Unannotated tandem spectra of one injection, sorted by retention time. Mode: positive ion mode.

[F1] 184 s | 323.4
{"mz_values": [113.2,156.0,173.5,217.3,262.4,263.4,273.4,277.4,291.1,291.4,291.4,291.7,305.4,305.5,306.4,307.4,323.4,323.5,323.5],
 "intensity_values": [615,334,1063,544,967,577,1553,637,347,2754,649,319,1748,1315,750,1181,9999,8730,2961]}

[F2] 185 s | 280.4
{"mz_values": [84.1,85.0,89.1,138.3,146.8,149.2,150.2,164.3,172.1,188.3,194.1,194.3,202.2,206.3,212.2,216.1,217.2,219.3,220.3,220.4,249.4,262.4,262.4,262.4,280.4,280.4,280.4,280.4,280.5],
 "intensity_values": [184,106,93,602,121,159,139,277,326,190,175,296,133,180,104,649,198,118,315,312,194,259,466,247,1234,840,1091,3044,9999]}

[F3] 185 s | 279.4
{"mz_values": [57.1,85.0,95.2,149.2,163.2,172.1,173.5,175.3,191.3,201.2,216.1,217.3,218.3,219.3,219.3,219.3,220.3,234.2,247.4,261.4,262.4,279.4,279.4,279.4],
 "intensity_values": [346,170,186,2751,220,529,421,201,210,969,821,767,304,3491,200,215,263,149,1185,3491,281,8852,9999,1103]}

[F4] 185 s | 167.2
{"mz_values": [57.0,57.1,79.1,85.0,93.2,103.1,107.2,107.2,121.1,121.2,125.2,126.1,139.2,144.1,149.2,167.2],
 "intensity_values": [798,489,572,9999,586,2367,435,756,932,521,434,513,573,538,471,1422]}

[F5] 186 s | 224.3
{"mz_values": [57.0,58.1,60.1,73.0,79.1,91.1,93.2,98.1,114.1,121.2,132.1,142.1,156.1,160.1,165.2,224.3,224.3,224.4],
 "intensity_values": [848,737,593,626,953,767,3103,788,9999,1278,1461,5107,548,2206,2364,662,6157,3332]}

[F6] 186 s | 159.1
{"mz_values": [53.1,56.0,57.1,71.1,72.0,73.0,77.0,81.1,85.1,91.0,95.2,97.1,99.1,108.1,113.2,115.1,118.1,127.2,131.2,131.2,136.1,159.2,159.2,159.2,159.3],
 "intensity_values": [516,4379,1495,9999,451,1191,455,894,4353,1007,748,742,1451,461,4812,1887,445,1152,510,527,795,839,542,1557,457]}

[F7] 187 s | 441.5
{"mz_values": [83.6,84.2,153.2,173.5,259.4,283.4,284.4,285.4,286.4,287.4,294.4,300.4,314.5,315.5,336.1,407.5,407.5,412.6,419.9,425.5],
 "intensity_values": [475,515,537,2124,671,959,9999,1170,5131,596,503,877,1595,721,438,576,857,1792,466,839]}

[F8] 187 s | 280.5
{"mz_values": [85.0,120.2,138.3,149.2,150.2,166.3,172.1,173.5,194.1,194.3,196.3,206.3,216.1,216.2,217.2,219.3,220.3,234.2,262.4,263.4,263.4,280.4,280.4,280.4,280.4,280.5,280.5],
 "intensity_values": [134,257,552,133,89,285,245,323,144,271,213,241,531,144,258,96,208,124,284,199,214,963,710,657,2348,9999,256]}

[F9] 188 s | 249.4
{"mz_values": [84.9,99.1,105.1,114.0,116.2,146.8,146.9,150.0,154.9,160.8,168.1,173.5,174.6,176.2,187.2,190.3,190.3,203.3,204.3,204.3,204.3,207.4,218.3,218.3,218.3,225.9,232.3,232.3,232.3,232.4],
 "intensity_values": [461,715,2737,485,735,622,731,438,464,496,982,906,584,723,651,868,1154,620,3662,594,587,703,471,704,743,478,754,9999,1136,856]}

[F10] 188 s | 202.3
{"mz_values": [55.1,79.1,84.2,85.1,93.2,107.2,112.2,121.2,125.2,139.2,144.2,149.2,167.2,185.3,202.3],
 "intensity_values": [684,1000,529,2063,985,1534,603,5102,889,897,925,4975,1510,9999,1167]}

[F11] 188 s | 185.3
{"mz_values": [55.1,55.1,57.0,79.1,83.1,85.0,85.1,91.1,93.2,97.2,103.1,103.2,107.2,107.2,111.2,118.1,121.1,121.2,125.2,126.1,139.2,144.1,149.2,167.2,185.3],
 "intensity_values": [1776,456,449,2895,446,9999,3003,436,2367,925,2240,418,2846,441,435,451,925,5805,1726,946,1208,1027,3137,900,1523]}

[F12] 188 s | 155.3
{"mz_values": [55.1,73.0,73.1,79.1,91.0,114.1,114.2,155.3],
 "intensity_values": [687,537,3518,448,506,614,9999,5273]}

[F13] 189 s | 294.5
{"mz_values": [58.1,96.2,107.1,118.9,120.2,165.3,173.5,212.2,219.8,234.4,248.4,249.4,257.2,262.4,263.4,276.4,276.4,277.4,294.4,294.5,294.5],
 "intensity_values": [352,206,105,132,894,195,513,273,133,251,340,352,115,186,366,275,263,405,1150,9999,4821]}

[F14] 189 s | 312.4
{"mz_values": [83.1,85.0,114.2,119.2,133.9,139.2,146.8,146.8,146.9,161.3,162.3,173.5,175.1,181.2,193.1,208.9,213.3,221.1,224.1,231.1,249.1,254.2,267.2,274.3,294.4,294.4,294.5,312.4,312.5,312.5,312.5,312.5,312.6],
 "intensity_values": [478,780,386,448,233,403,247,294,400,477,396,486,589,230,1136,252,430,708,249,495,2131,321,398,249,417,660,414,9999,1881,1348,8349,2062,488]}

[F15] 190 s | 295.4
{"mz_values": [81.2,84.1,105.1,120.2,121.2,139.2,164.2,166.3,170.2,173.5,173.5,188.2,214.2,217.3,232.3,235.3,249.4,263.4,277.4,278.4,295.4,295.4,295.5,295.5],
 "intensity_values": [1042,1127,565,2536,975,641,610,1617,1335,1031,947,627,2240,1161,1141,1626,1168,2207,3420,1382,1235,9755,9999,3540]}

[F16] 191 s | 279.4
{"mz_values": [85.0,95.1,119.2,149.2,172.1,188.3,198.2,201.2,216.1,216.2,216.3,217.3,218.3,219.3,219.3,220.3,229.3,233.4,234.2,235.4,247.4,261.4,262.4,279.4,279.4,279.4,279.5],
 "intensity_values": [330,238,247,2450,438,368,505,1068,996,242,995,314,398,3532,233,349,300,325,193,254,1227,3464,221,9999,8515,997,234]}

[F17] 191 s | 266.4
{"mz_values": [56.9,59.9,103.1,127.2,147.2,173.5,188.2,189.3,206.3,206.3,217.3,222.4,234.3,234.3,235.3,248.4,249.4,266.4,266.4,266.4,266.5],
 "intensity_values": [168,177,401,304,303,350,172,286,270,502,354,346,469,625,755,1313,420,755,2871,9999,941]}

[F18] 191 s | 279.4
{"mz_values": [57.1,149.2,172.1,187.3,188.3,201.2,201.3,216.1,216.3,217.3,218.3,219.3,219.3,229.3,233.4,234.2,247.4,261.4,262.4,262.4,279.4,279.4,279.4],
 "intensity_values": [245,1974,475,203,331,260,245,229,497,271,267,4724,283,267,470,445,1033,2778,299,252,9999,6127,738]}

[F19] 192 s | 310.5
{"mz_values": [59.1,97.1,114.2,127.2,135.2,146.8,146.8,161.3,177.2,209.3,237.3,269.3,279.4,292.4,292.4,292.5,293.4,293.4,294.4,310.4,310.5,310.5,310.5],
 "intensity_values": [534,362,652,474,946,208,234,1205,288,439,569,275,437,449,363,403,622,550,441,1053,2983,9999,351]}

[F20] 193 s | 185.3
{"mz_values": [55.1,55.1,57.0,79.1,83.1,85.0,85.1,91.1,93.2,95.1,97.2,103.1,107.2,117.1,118.1,121.1,121.2,125.2,126.1,139.2,144.1,149.2,149.2,162.2,167.2,173.5,185.2,185.3],
 "intensity_values": [1544,419,423,2702,629,9999,2807,542,2361,549,573,2119,2231,461,645,1068,5556,880,803,953,980,3305,409,434,895,666,1218,1016]}

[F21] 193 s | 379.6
{"mz_values": [71.2,105.1,114.2,173.5,232.3,233.3,250.3,251.3,283.5,361.5,379.5,379.6,379.6],
 "intensity_values": [672,578,679,1215,7240,1247,9999,1521,565,697,2534,2785,469]}

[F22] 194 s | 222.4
{"mz_values": [57.9,58.1,91.1,105.2,112.1,113.1,118.2,119.2,130.1,130.2,135.2,140.1,141.1,144.2,146.8,146.9,146.9,148.2,162.3,163.2,163.2,178.3,190.3,204.3,204.3,222.3,222.3,222.4,222.4],
 "intensity_values": [161,1980,3855,1905,1055,259,353,1122,164,732,961,428,198,482,230,244,182,1019,1273,754,1056,1047,2088,656,486,339,9999,7758,2191]}

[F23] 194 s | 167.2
{"mz_values": [57.0,57.1,79.1,85.0,93.2,103.1,107.2,121.1,121.2,139.2,144.1,149.2,167.2],
 "intensity_values": [818,407,716,9999,474,2184,529,1047,482,571,595,533,929]}

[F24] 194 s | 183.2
{"mz_values": [57.0,73.0,91.0,95.2,98.1,114.1,119.1,123.2,132.1,142.1,160.1,183.3],
 "intensity_values": [1588,1119,691,558,522,9999,567,950,2057,1700,701,410]}

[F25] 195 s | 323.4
{"mz_values": [158.9,173.5,173.5,177.0,181.1,221.8,231.3,255.3,259.4,263.4,273.4,287.4,291.4,291.4,305.4,305.5,306.4,323.4,323.5,323.5],
 "intensity_values": [204,418,349,176,184,174,317,590,378,471,912,2651,1323,346,2273,724,614,9999,4687,1601]}

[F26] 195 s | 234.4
{"mz_values": [72.1,74.1,82.9,83.1,85.1,86.1,108.1,110.2,111.2,114.1,114.2,116.2,128.2,130.2,146.8,146.9,152.1,152.2,157.9,171.1,174.3,189.1,194.1,202.3,202.3,212.2,234.3,234.4,234.4],
 "intensity_values": [912,725,153,654,136,488,250,2602,534,187,962,1202,1656,128,142,152,143,1128,126,602,1180,563,2325,1915,816,612,1810,9999,1343]}

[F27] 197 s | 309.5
{"mz_values": [59.1,90.9,105.2,117.2,127.2,133.2,149.2,173.5,204.3,211.2,245.0,249.4,259.4,277.4,291.4,291.4,292.4,309.4,309.5,309.5],
 "intensity_values": [4419,290,521,577,461,580,567,1666,639,297,303,1110,658,1678,743,2268,1183,1438,9999,3213]}

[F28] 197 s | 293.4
{"mz_values": [96.2,132.1,146.8,146.8,149.2,173.5,201.1,212.1,215.3,233.3,234.3,247.4,261.3,261.4,262.4,275.4,275.4,276.4,276.4,293.4,293.4,293.5],
 "intensity_values": [386,288,312,347,318,503,249,826,416,507,416,537,439,669,382,1179,1723,546,656,2097,9999,2573]}

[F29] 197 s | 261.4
{"mz_values": [84.1,86.2,130.2,132.2,142.2,198.3,244.4,261.4,261.4],
 "intensity_values": [5029,9999,1543,6513,498,1955,1680,630,2010]}

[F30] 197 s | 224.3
{"mz_values": [57.0,58.1,60.1,73.0,79.1,91.1,93.2,98.1,114.1,119.2,121.2,132.1,142.1,156.1,160.1,165.2,206.3,224.3,224.4,224.4],
 "intensity_values": [1012,906,699,462,1394,729,4536,793,9999,413,2090,1781,5102,547,2152,2851,430,620,7519,3176]}

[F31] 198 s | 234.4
{"mz_values": [72.1,74.1,98.1,108.1,110.2,111.2,114.1,114.2,116.2,128.0,128.2,152.1,152.2,160.3,171.1,173.5,174.3,189.1,194.1,202.3,202.3,212.2,217.3,234.3,234.4,234.4],
 "intensity_values": [381,476,79,129,1611,335,154,355,576,74,790,92,579,346,418,355,1617,434,1280,1070,1012,318,71,784,9999,625]}

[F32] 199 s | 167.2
{"mz_values": [57.0,57.1,79.1,85.0,93.2,103.1,107.2,121.1,121.2,125.2,126.1,139.2,144.1,149.2,167.2,167.3],
 "intensity_values": [778,434,469,9999,583,2184,791,954,400,432,460,494,539,456,1051,489]}

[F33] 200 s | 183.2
{"mz_values": [57.0,73.0,81.2,91.0,95.2,98.1,114.1,119.1,123.2,132.1,142.1,160.1,183.3],
 "intensity_values": [1578,1096,408,737,546,452,9999,553,1487,1871,1669,653,614]}

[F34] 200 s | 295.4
{"mz_values": [59.1,86.2,146.8,146.8,173.5,182.3,195.3,196.3,214.2,217.3,235.3,263.4,277.4,278.4,278.4,295.4,295.4,295.5,295.5,295.5],
 "intensity_values": [829,2063,615,771,889,894,965,853,519,1262,1196,3911,3440,1070,989,684,8656,9999,3000,4482]}

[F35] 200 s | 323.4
{"mz_values": [63.9,85.1,88.1,165.0,173.5,189.0,224.2,245.3,253.8,255.3,263.4,264.4,273.4,287.4,288.4,291.4,291.4,305.4,305.5,306.4,308.2,323.4,323.5,323.5],
 "intensity_values": [132,138,126,131,341,132,133,319,157,735,457,377,1183,2912,430,622,558,2866,661,370,137,9999,3532,1240]}

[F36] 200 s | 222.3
{"mz_values": [58.1,91.1,105.2,112.1,119.2,130.2,135.2,140.1,140.1,141.1,147.2,148.2,158.1,161.2,162.3,163.2,176.3,178.3,190.3,204.3,222.3,222.4,222.4],
 "intensity_values": [1832,3982,1169,1069,916,804,751,169,525,165,496,856,225,997,914,554,1417,684,1802,2353,9999,5478,2578]}

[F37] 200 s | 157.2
{"mz_values": [55.1,67.1,69.1,79.1,91.1,93.2,95.1,95.2,97.2,111.2,121.2,139.2,157.2],
 "intensity_values": [707,536,873,5478,1125,9999,1300,549,9804,4641,3132,9345,1041]}

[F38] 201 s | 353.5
{"mz_values": [167.2,173.5,184.3,194.3,212.3,231.1,249.1,307.5,308.5,321.4,325.5,326.5,335.5,335.5,336.4,353.5,353.5,353.6],
 "intensity_values": [822,463,878,297,1072,128,449,738,383,728,2878,569,362,699,303,789,9999,325]}

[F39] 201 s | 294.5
{"mz_values": [85.9,96.2,120.2,146.9,146.9,165.3,173.1,212.2,217.3,220.4,230.4,235.3,248.4,262.4,263.4,276.4,276.4,277.4,292.0,294.4,294.5,294.5],
 "intensity_values": [93,321,242,167,89,199,99,183,284,232,375,186,385,213,466,231,730,470,94,623,9999,2309]}

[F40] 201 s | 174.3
{"mz_values": [69.1,79.1,93.2,97.2,111.2,114.2,121.2,139.2,157.2,174.3,174.3],
 "intensity_values": [404,2146,5869,5649,3462,594,1817,9999,6889,446,466]}

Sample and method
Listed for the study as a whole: Synechococcus, environmental samples
MS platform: Orbitrap ID-X
Preparation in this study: Solid-phase extraction (PPL) of marine DOM and algal extracts; LC-MS/MS on Orbitrap ID-X, positive mode, data-dependent MS2.
Method: Orbitrap ID-X, positive mode, MS2
Extract: PPL solid-phase extraction
Data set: DOM Interlab-LCMS 2021 - lab13
